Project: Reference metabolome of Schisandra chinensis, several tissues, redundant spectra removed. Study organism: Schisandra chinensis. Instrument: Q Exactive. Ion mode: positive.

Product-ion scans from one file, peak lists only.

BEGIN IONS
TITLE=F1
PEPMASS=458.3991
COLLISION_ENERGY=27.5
376.1938 91
258.2932 100
68.0254 70
65.8989 79
58.9056 89
END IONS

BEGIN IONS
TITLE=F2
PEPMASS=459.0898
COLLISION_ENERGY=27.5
459.0898 100
219.0421 1
107.0043 1
97.0628 1
END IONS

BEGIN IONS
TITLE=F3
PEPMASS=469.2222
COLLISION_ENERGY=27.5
387.1803 7
83.0498 100
55.0551 65
END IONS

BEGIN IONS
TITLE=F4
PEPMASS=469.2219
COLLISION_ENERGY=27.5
469.2234 5
387.1804 4
369.1711 4
83.0498 100
55.0551 65
END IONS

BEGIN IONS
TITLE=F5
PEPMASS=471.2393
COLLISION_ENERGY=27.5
471.2376 100
440.2191 18
439.2114 15
424.1884 3
401.1990 24
397.1640 5
386.1745 6
384.1573 4
370.1779 7
369.1701 12
369.1315 4
355.1535 5
354.1456 4
353.1385 4
345.1354 3
339.1225 5
338.1515 4
337.1438 6
325.1068 3
323.1280 7
322.1188 3
321.1107 3
318.1098 4
313.1067 4
307.0971 4
297.0763 3
279.1017 4
71.0499 13
END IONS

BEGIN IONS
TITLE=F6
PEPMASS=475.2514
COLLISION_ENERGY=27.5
475.2555 100
457.2364 1
343.1719 1
313.1974 2
END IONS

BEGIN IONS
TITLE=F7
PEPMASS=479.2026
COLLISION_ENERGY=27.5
177.1024 9
160.0758 100
132.0811 5
123.0445 3
85.0292 3
END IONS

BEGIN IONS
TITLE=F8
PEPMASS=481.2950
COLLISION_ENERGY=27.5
481.3000 100
463.2934 39
223.1473 20
209.1327 27
197.1327 19
195.1169 25
187.1114 21
183.1167 33
171.1168 29
169.1011 30
159.1171 27
157.1011 42
155.0854 29
145.1012 36
143.0856 38
133.1012 32
131.0856 26
121.1013 20
119.0858 52
107.0859 31
105.0702 46
95.0860 45
93.0704 44
91.0548 35
83.0498 26
81.0706 26
79.0549 23
67.0551 26
END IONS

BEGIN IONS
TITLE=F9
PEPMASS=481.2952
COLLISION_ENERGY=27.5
481.2997 96
463.2854 100
445.2832 32
323.2008 42
209.1328 34
197.1326 29
195.1169 31
183.1169 41
171.1167 30
169.1010 39
159.1172 32
157.1014 53
155.0851 33
145.1013 40
143.0854 39
133.1013 34
131.0856 41
119.0858 50
107.0859 49
105.0704 53
95.0861 90
93.0703 59
91.0549 42
83.0498 41
81.0705 34
79.0549 30
67.0551 38
55.0552 31
END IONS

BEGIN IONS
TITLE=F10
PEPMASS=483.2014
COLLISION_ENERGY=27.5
483.1994 4
383.1484 9
351.1222 9
344.1201 5
343.1175 100
328.0936 5
315.0866 4
313.1071 18
312.0965 5
311.0912 47
298.0839 4
283.0966 5
282.0853 4
281.0804 57
268.0730 6
267.0649 3
266.0580 5
253.0859 26
252.0780 4
240.0772 4
238.0624 11
225.0908 30
210.0670 15
203.1061 10
197.0964 7
182.0729 7
83.0498 50
55.0551 48
END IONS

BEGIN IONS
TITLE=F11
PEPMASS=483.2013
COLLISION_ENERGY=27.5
427.1751 3
414.1677 3
383.1403 7
353.1383 13
352.1300 7
351.1227 6
337.1072 3
293.1127 3
265.1184 4
83.0498 100
55.0551 76
END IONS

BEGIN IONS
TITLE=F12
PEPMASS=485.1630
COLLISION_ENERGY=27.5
485.1629 100
323.1114 1
123.0445 1
END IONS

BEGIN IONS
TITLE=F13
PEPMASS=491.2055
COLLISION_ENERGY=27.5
491.2018 9
105.0339 100
95.0497 10
53.0395 8
END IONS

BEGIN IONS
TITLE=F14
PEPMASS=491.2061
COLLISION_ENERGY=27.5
105.0339 100
95.0497 8
53.0395 7
END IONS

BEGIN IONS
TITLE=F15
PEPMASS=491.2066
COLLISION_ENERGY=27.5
491.2046 4
105.0339 100
95.0497 10
53.0395 8
END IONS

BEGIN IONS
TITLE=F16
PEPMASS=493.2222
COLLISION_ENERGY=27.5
105.0339 100
95.0497 9
53.0395 6
END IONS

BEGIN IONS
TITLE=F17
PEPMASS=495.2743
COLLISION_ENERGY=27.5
495.2783 100
477.2692 83
459.2126 38
435.2539 30
431.2600 41
237.1268 36
209.1325 32
195.1175 30
193.1012 30
169.1016 37
161.0962 31
159.1170 30
157.1014 42
155.0853 43
145.1012 36
143.0857 35
133.1012 32
131.0860 45
119.0857 47
107.0858 37
105.0703 55
95.0861 70
93.0705 60
91.0548 55
83.0499 40
81.0705 42
69.0530 50
67.0551 47
END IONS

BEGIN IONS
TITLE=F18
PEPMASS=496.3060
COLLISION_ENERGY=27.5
461.2685 10
443.2583 8
425.2462 3
415.2649 3
351.2317 4
343.1171 4
207.1014 4
184.0734 100
171.1169 3
125.0000 22
119.0857 3
111.0444 4
105.0704 5
98.9848 5
95.0860 3
93.0704 5
86.0971 36
83.0498 15
60.0815 7
55.0551 10
END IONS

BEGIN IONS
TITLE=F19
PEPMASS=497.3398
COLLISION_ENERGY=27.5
418.9847 47
418.9188 48
342.3824 46
243.2250 46
215.7588 50
183.8410 39
181.0862 59
159.1172 100
133.0852 58
119.0863 67
109.1013 55
107.0858 77
93.0707 72
89.0603 70
83.0496 73
81.0707 55
57.0708 45
55.0551 94
END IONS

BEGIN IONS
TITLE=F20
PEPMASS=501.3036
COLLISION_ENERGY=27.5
501.3032 100
339.2513 1
321.2421 1
189.1279 1
173.1327 1
143.0851 1
139.0391 1
137.0965 1
135.1172 1
133.1012 1
131.0857 1
121.1018 1
121.0654 1
119.0860 1
109.1016 1
107.0861 1
105.0705 1
95.0861 1
95.0498 1
93.0705 1
91.0549 1
83.0498 1
81.0706 1
79.0550 1
69.0704 1
67.0551 1
55.0187 1
END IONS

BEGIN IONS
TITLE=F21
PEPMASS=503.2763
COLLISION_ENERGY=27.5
503.2767 100
485.2668 4
459.2863 2
441.2758 5
105.0338 2
END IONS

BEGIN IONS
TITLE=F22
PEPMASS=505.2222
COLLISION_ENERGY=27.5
505.2181 62
487.2108 64
469.2009 46
459.2159 46
441.2069 53
423.1955 23
377.1761 26
281.1165 24
235.1123 25
223.1117 43
199.0752 20
189.0910 28
185.0964 21
175.0756 22
165.0912 100
159.0805 27
147.0806 27
143.0858 23
119.0860 24
111.0444 26
105.0703 25
105.0339 28
95.0861 23
93.0704 32
91.0549 30
83.0499 22
69.0346 27
67.0551 32
END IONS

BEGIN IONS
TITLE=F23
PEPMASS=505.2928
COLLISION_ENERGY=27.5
505.2916 100
487.2797 5
105.0339 73
95.0498 6
53.0395 6
END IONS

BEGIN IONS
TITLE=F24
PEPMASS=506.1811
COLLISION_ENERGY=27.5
383.1488 9
353.1380 5
314.0784 5
124.0395 100
105.0339 4
80.0502 4
END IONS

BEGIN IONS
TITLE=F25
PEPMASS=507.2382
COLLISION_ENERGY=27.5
507.2355 100
489.2265 72
471.2169 44
461.2328 31
443.2225 29
393.1694 55
347.1643 55
185.0965 26
179.0854 27
171.0805 30
165.0911 75
159.0806 37
157.1012 27
155.0858 27
143.0856 29
137.0598 34
121.0650 31
119.0858 34
111.0444 28
107.0858 25
105.0703 43
95.0861 40
93.0704 55
91.0548 52
83.0498 26
81.0705 44
79.0549 30
67.0550 31
END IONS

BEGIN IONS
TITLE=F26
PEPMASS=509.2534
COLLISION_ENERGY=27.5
509.2471 77
473.2320 54
465.2632 76
447.2531 100
429.2436 49
423.2504 32
401.2475 28
351.1963 46
335.1626 27
333.1849 28
307.1684 36
225.1281 27
195.1167 28
173.0966 32
157.1010 35
145.1012 39
143.0856 31
123.0805 27
119.0859 40
107.0861 35
105.0703 53
95.0861 60
93.0704 56
91.0547 33
83.0497 29
81.0706 31
79.0549 27
67.0550 33
END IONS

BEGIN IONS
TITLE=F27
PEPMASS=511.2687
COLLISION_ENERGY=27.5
511.2662 100
493.2582 24
483.2743 11
475.2456 5
465.2617 5
447.2531 16
429.2425 6
315.1957 5
209.0806 9
163.0755 11
161.0965 4
157.1013 5
145.1012 5
143.0859 4
135.0807 4
133.1016 4
131.0858 4
119.0859 6
117.0701 3
107.0860 5
105.0704 7
95.0861 10
93.0705 7
91.0548 5
81.0705 5
69.0903 5
69.0861 7
67.0549 3
END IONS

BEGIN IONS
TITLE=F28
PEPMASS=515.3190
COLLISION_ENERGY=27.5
515.3190 100
185.0421 1
105.0703 1
95.0862 1
END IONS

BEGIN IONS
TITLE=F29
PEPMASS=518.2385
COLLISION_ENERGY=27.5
422.2068 7
401.1597 100
371.1483 9
366.1454 11
359.1128 23
357.1332 40
351.1228 13
342.1123 9
329.1010 8
329.0626 6
328.0934 13
327.1227 14
325.1067 21
299.0927 15
297.1108 11
297.0773 8
295.0970 21
281.0812 5
267.1030 25
239.0715 11
160.8766 7
105.0341 44
67.0101 5
END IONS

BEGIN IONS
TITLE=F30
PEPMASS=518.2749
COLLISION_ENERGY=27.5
184.0733 100
125.0000 24
104.1074 4
98.9846 4
86.0970 31
83.0498 6
71.0738 3
60.0816 6
55.0551 4
END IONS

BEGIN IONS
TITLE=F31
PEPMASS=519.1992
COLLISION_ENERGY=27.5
397.1645 39
367.1526 8
366.1461 77
365.1380 4
351.1228 13
336.1334 10
335.1276 100
323.1273 4
321.1113 10
320.1045 12
308.1406 4
307.1327 4
305.1170 5
293.1165 9
292.1084 4
278.0936 4
262.0995 5
END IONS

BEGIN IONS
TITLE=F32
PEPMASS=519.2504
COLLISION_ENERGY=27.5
519.2507 100
501.2400 1
69.2971 2
END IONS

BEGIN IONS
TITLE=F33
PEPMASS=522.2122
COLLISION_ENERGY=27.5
383.1503 9
352.1316 8
351.1220 7
337.1076 6
184.0735 100
125.0001 20
105.0339 5
104.1073 4
98.9848 3
86.0971 29
60.0816 8
END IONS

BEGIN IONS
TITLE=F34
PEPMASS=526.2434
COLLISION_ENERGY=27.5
463.2846 97
387.1802 100
345.2065 32
327.2394 39
266.2871 32
183.1171 39
157.1011 31
120.8911 31
119.0859 54
95.1021 36
81.0711 29
51.9310 27
END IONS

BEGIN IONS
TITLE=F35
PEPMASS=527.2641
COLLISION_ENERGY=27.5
527.2603 100
509.2538 46
491.2397 35
473.2350 60
463.2465 38
445.2370 42
427.2265 30
195.1168 35
173.0962 40
169.1013 32
157.1014 38
155.0854 33
145.1013 44
143.0856 44
133.1015 40
131.0857 36
119.0858 76
109.0652 30
107.0860 30
105.0703 61
95.0860 75
93.0704 82
91.0549 65
83.0498 40
81.0706 43
81.0343 52
79.0549 33
67.0551 71
END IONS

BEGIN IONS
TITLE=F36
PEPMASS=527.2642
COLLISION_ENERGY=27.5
491.2420 90
473.2313 100
463.2484 44
455.2230 53
445.2388 45
335.0954 74
216.1684 47
215.1645 44
203.1074 53
173.0965 40
161.0966 63
159.0810 50
157.1020 44
143.0856 55
137.1326 40
137.0601 62
131.0860 49
121.0648 44
119.0860 58
111.0808 49
109.0655 40
107.0860 42
105.0701 90
95.0860 97
93.0706 82
91.0548 95
81.0707 85
67.0550 53
END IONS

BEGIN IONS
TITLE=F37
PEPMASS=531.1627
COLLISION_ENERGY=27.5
531.1556 100
458.3474 7
437.1937 10
435.1313 17
417.1254 10
405.1206 16
399.1097 8
390.0989 16
387.1112 10
361.0261 7
261.1284 8
167.0849 8
159.0806 9
137.0599 16
129.0694 7
123.0808 26
109.1015 9
81.0707 14
53.8957 7
END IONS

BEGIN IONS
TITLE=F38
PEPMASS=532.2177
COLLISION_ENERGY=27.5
489.2626 100
479.2822 40
401.1949 76
362.2590 39
355.1177 59
343.0814 53
315.0856 92
296.2981 34
170.8878 37
143.0710 31
83.0496 48
60.9625 45
55.0549 42
54.9045 31
END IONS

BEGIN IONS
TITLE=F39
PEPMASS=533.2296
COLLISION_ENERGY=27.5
533.2298 100
515.2224 1
69.4644 2
END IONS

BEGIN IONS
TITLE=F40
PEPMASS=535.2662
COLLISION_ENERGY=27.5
535.2635 100
517.2551 2
499.2477 1
491.2761 12
474.2713 1
473.2668 8
455.2589 1
445.2722 2
367.1872 7
313.0714 1
105.0708 1
END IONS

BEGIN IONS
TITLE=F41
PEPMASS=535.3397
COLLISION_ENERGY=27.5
535.3400 100
475.3197 1
414.3790 1
327.6882 1
321.1964 1
299.0616 2
266.8868 1
204.1856 1
203.1796 1
203.1058 1
161.1317 1
147.1173 1
137.0599 2
133.1012 1
109.1016 1
107.0865 1
105.1210 1
105.0705 1
96.0823 1
95.0862 2
93.0705 2
91.0542 1
81.0707 1
79.0548 1
73.0476 1
67.0550 1
END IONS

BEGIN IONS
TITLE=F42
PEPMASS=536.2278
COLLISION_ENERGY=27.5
415.0332 5
397.1631 30
367.1518 11
366.1865 9
366.1457 79
356.8935 5
351.1227 10
336.1324 13
335.1277 100
320.1053 8
319.9505 6
299.0611 18
264.2643 5
232.1387 5
231.1273 5
192.1267 5
184.7877 5
167.0559 9
163.0292 5
105.9126 5
105.0339 56
91.0581 6
81.0706 7
73.0476 11
END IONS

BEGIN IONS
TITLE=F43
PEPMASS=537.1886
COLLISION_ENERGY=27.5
400.1846 7
399.1802 100
369.1700 26
368.1617 26
357.1335 8
353.1378 11
343.1179 5
341.1741 3
338.1511 6
337.1431 17
331.1169 4
330.1095 25
326.1151 13
323.1267 8
322.1204 4
316.0940 8
315.0857 9
312.0984 8
307.0966 3
300.0624 5
299.0912 11
295.1333 3
291.1015 3
285.0751 4
284.0677 3
279.1020 3
255.0652 4
132.0523 4
END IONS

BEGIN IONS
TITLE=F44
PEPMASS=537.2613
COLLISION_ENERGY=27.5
537.2612 100
105.0340 1
83.0498 1
69.2544 1
END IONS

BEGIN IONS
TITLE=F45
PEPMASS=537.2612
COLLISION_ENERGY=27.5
537.2612 100
519.2487 2
461.0296 1
435.2214 1
299.0652 1
END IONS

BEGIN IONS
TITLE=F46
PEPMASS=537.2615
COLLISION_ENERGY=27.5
537.2644 100
519.2624 4
500.9938 1
455.3287 1
455.2036 3
344.9748 1
300.0609 2
299.0609 1
227.9467 1
184.0735 2
167.0549 2
150.0452 1
105.0338 1
104.1072 1
91.0581 1
86.0971 1
73.0475 1
56.9656 1
END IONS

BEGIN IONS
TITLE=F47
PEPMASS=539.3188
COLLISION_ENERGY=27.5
539.3190 100
185.0422 1
105.0338 1
69.0904 2
END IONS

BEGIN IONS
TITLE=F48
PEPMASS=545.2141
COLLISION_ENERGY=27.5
545.2150 100
483.2372 3
424.1438 2
423.1412 23
401.2038 4
401.1581 2
383.1488 3
369.1720 2
353.1396 1
351.1241 1
351.0835 4
341.1019 6
326.0802 1
325.1079 1
321.1130 2
315.1235 3
315.0886 1
313.1086 2
307.0952 1
299.0908 1
298.0842 4
295.0975 1
285.0775 1
282.0903 1
278.0947 1
255.0661 1
83.0497 4
55.0552 2
END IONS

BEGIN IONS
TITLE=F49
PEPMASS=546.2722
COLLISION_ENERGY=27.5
424.1440 19
423.1389 4
402.1634 13
401.1592 100
383.1475 7
371.1495 10
359.1120 13
358.1359 5
357.1331 30
353.1380 5
351.1217 4
329.1011 7
328.0930 5
327.1223 5
326.1127 5
325.1064 18
299.0916 8
297.1122 9
297.0757 4
296.1008 6
295.0959 19
268.1057 4
267.1015 12
265.0855 6
253.0839 4
252.0774 6
239.1070 5
237.0911 4
END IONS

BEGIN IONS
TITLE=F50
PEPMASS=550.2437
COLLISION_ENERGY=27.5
384.1508 9
383.1487 100
353.1389 37
352.1327 4
341.1021 7
338.1143 4
327.0862 7
325.1442 4
323.1295 6
321.1118 15
314.0779 43
307.0961 6
300.0602 4
297.0765 5
295.1328 6
293.1157 4
291.0999 5
283.0952 4
283.0598 8
277.0874 3
269.0810 3
263.1064 6
255.0655 5
241.0479 5
184.0734 8
131.0493 30
103.0545 10
86.0972 4
END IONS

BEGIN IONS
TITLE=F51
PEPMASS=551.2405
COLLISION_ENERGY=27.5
551.2351 40
523.2448 30
508.2526 10
507.2507 100
465.2383 11
464.2301 16
463.2250 19
360.7584 5
142.9297 4
67.0550 5
55.0550 5
END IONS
